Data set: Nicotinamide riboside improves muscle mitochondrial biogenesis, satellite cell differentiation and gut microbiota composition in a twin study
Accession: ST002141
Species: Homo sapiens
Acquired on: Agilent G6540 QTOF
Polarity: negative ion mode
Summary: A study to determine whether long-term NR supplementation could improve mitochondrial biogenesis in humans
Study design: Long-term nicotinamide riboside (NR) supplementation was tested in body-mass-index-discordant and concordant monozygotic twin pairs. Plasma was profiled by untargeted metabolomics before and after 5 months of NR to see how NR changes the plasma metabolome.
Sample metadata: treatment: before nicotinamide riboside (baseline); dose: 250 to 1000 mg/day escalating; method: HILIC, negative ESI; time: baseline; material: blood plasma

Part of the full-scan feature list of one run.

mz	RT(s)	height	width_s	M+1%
540.996	457	9.1e2	77	-
180.990	457	8.0e2	6	-
318.983	458	1.0e3	12	-
424.991	458	8.4e2	13	-
532.996	458	8.4e2	18	-
412.996	458	7.9e2	15	-
420.993	458	9.1e2	6	-
523.001	458	8.3e2	9	-
455.000	459	8.4e2	4	-
576.998	459	8.1e2	22	-
386.994	460	9.4e2	5	-
584.997	460	9.2e2	33	-
348.995	460	8.6e2	21	-
341.002	460	8.2e2	10	-
451.001	460	1.2e3	8	-
318.987	461	9.4e2	23	-
338.990	461	8.7e2	4	-
594.993	461	8.0e2	5	-
490.993	461	7.9e2	14	-
358.997	462	9.4e2	7	-
562.997	462	8.6e2	18	-
470.992	463	9.2e2	5	-
386.991	463	8.1e2	9	-
358.994	464	1.1e3	14	-
430.997	464	1.0e3	24	-
322.992	464	9.7e2	5	-
308.998	464	9.5e2	23	-
450.992	464	9.3e2	37	-
226.996	464	9.1e2	7	-
368.995	464	8.6e2	5	-
534.998	465	9.5e2	26	-
487.000	465	9.0e2	22	-
566.995	465	8.9e2	23	-
664.998	465	8.1e2	32	-
454.994	465	8.0e2	10	-
294.985	466	9.9e2	20	-
324.992	466	1.1e3	22	-
408.994	466	9.8e2	38	-
554.999	466	8.7e2	68	-
522.998	467	1.1e3	8	-
230.988	467	9.6e2	6	-
250.995	467	9.0e2	15	-
226.994	467	8.2e2	16	-
417.000	468	9.3e2	22	-
402.998	468	8.8e2	12	-
587.006	468	8.4e2	9	-
506.998	468	8.8e2	45	-
468.991	468	8.7e2	13	-
294.983	468	8.2e2	7	-
346.995	468	7.9e2	6	-
396.990	469	8.2e2	9	-
372.995	469	8.0e2	13	-
418.990	469	8.0e2	6	-
382.999	470	8.6e2	9	-
354.994	470	8.4e2	7	-
462.993	470	8.3e2	8	-
572.999	471	8.6e2	12	-
619.003	471	9.2e2	19	-
504.999	471	8.1e2	13	-
336.993	472	1.0e3	5	-
666.999	472	8.4e2	11	-
388.994	472	7.9e2	4	-
562.996	472	7.9e2	11	-
391.000	473	1.0e3	85	-
358.997	473	9.8e2	9	-
418.996	473	8.9e2	10	-
452.996	474	1.0e3	59	-
436.994	474	8.0e2	13	-
400.989	474	9.3e2	7	-
466.994	474	8.1e2	20	-
454.995	475	8.2e2	8	-
336.861	476	9.1e2	4	-
516.993	477	8.7e2	19	-
476.995	477	7.9e2	4	-
604.998	477	8.1e2	17	-
384.992	477	7.9e2	38	-
643.001	478	8.4e2	17	-
296.992	478	8.3e2	6	-
336.991	479	9.6e2	15	-
470.996	479	8.4e2	19	-
298.997	479	8.3e2	7	-
382.993	479	9.0e2	12	-
372.994	479	8.8e2	17	-
456.992	479	7.9e2	53	-
444.996	480	9.6e2	9	-
570.998	480	8.5e2	12	-
434.990	480	8.4e2	9	-
402.994	480	8.4e2	7	-
354.991	480	8.0e2	10	-
638.991	480	9.0e2	7	-
707.008	480	8.1e2	7	-
226.991	481	8.9e2	4	-
483.000	481	8.5e2	4	-
368.991	481	8.3e2	14	-
268.987	482	1.1e3	24	-
472.999	482	1.0e3	21	-
524.998	482	9.0e2	9	-
400.993	482	8.7e2	24	-
438.997	482	8.6e2	16	-
358.995	483	9.3e2	15	-
392.988	483	8.7e2	23	-
522.999	483	9.1e2	9	-
424.989	483	8.9e2	10	-
547.002	483	8.9e2	11	-
613.000	483	8.7e2	30	-
586.997	483	8.1e2	17	-
244.988	484	1.1e3	21	-
647.011	484	8.9e2	6	-
502.998	484	8.3e2	3	-
308.997	485	1.2e3	9	-
294.984	485	8.7e2	7	-
134.866	486	9.4e2	10	-
160.842	486	9.2e2	10	-
314.989	486	8.0e2	9	-
454.992	486	8.0e2	7	-
538.829	486	1.1e3	5	-
420.996	488	9.4e2	6	-
340.999	492	9.2e2	12	-
326.992	492	8.2e2	9	-
162.839	493	8.6e2	12	-
356.988	493	8.3e2	4	-
604.999	495	8.2e2	42	-
356.996	496	9.2e2	6	-
440.995	497	8.6e2	21	-
316.988	498	9.1e2	23	-
547.003	498	8.4e2	7	-
256.987	498	8.0e2	13	-
432.993	499	8.0e2	7	-
396.992	500	9.1e2	23	-
341.002	500	7.9e2	9	-
384.992	501	9.0e2	12	-
548.998	501	8.8e2	10	-
579.001	501	8.6e2	15	-
308.996	501	1.0e3	6	-
514.996	501	8.8e2	13	-
468.993	501	7.9e2	10	-
356.991	502	1.1e3	6	-
374.990	502	9.1e2	33	-
580.997	502	8.2e2	24	-
610.997	503	9.1e2	7	-
226.995	503	8.7e2	17	-
302.989	503	8.6e2	20	-
632.999	503	8.6e2	7	-
326.991	504	1.0e3	21	-
344.993	504	8.9e2	12	-
566.991	504	8.4e2	15	-
564.998	505	8.7e2	22	-
408.994	505	9.6e2	13	-
456.992	505	9.2e2	15	-
294.984	506	8.8e2	11	-
783.004	506	8.1e2	8	-
402.999	508	8.2e2	5	-
519.000	508	9.6e2	7	-
651.009	508	8.6e2	5	-
314.989	509	9.9e2	10	-
300.992	509	9.3e2	16	-
350.989	511	8.7e2	6	-
490.994	511	8.7e2	21	-
376.989	512	9.9e2	12	-
392.987	512	8.4e2	5	-
358.995	512	8.5e2	21	-
226.997	512	8.0e2	8	-
354.988	513	8.2e2	3	-
244.987	515	1.2e3	22	-
597.003	515	8.5e2	13	-
318.985	515	8.5e2	13	-
388.991	515	8.2e2	9	-
442.994	515	7.9e2	35	-
350.994	516	9.5e2	6	-
434.999	516	9.3e2	35	-
194.989	516	8.5e2	9	-
300.996	516	8.4e2	12	-
486.997	516	8.2e2	6	-
230.988	516	8.2e2	13	-
440.996	517	8.8e2	28	-
450.991	517	8.3e2	12	-
382.997	517	8.2e2	7	-
651.003	517	8.0e2	9	-
326.990	518	1.1e3	18	-
464.998	518	9.6e2	10	-
368.990	518	9.0e2	4	-
406.996	518	8.9e2	12	-
294.989	519	8.1e2	7	-
356.997	519	1.0e3	9	-
654.996	519	9.8e2	16	-
414.997	520	9.1e2	6	-
324.993	521	9.9e2	28	-
226.996	521	9.5e2	7	-
572.994	521	8.8e2	26	-
468.993	521	8.5e2	28	-
466.996	521	8.5e2	6	-
376.993	521	8.1e2	9	-
528.994	523	8.0e2	7	-
436.997	523	9.6e2	21	-
374.993	523	9.4e2	10	-
458.991	523	8.3e2	19	-
424.990	523	8.2e2	20	-
635.003	523	8.1e2	10	-
338.990	524	8.1e2	6	-
408.990	524	8.3e2	3	-
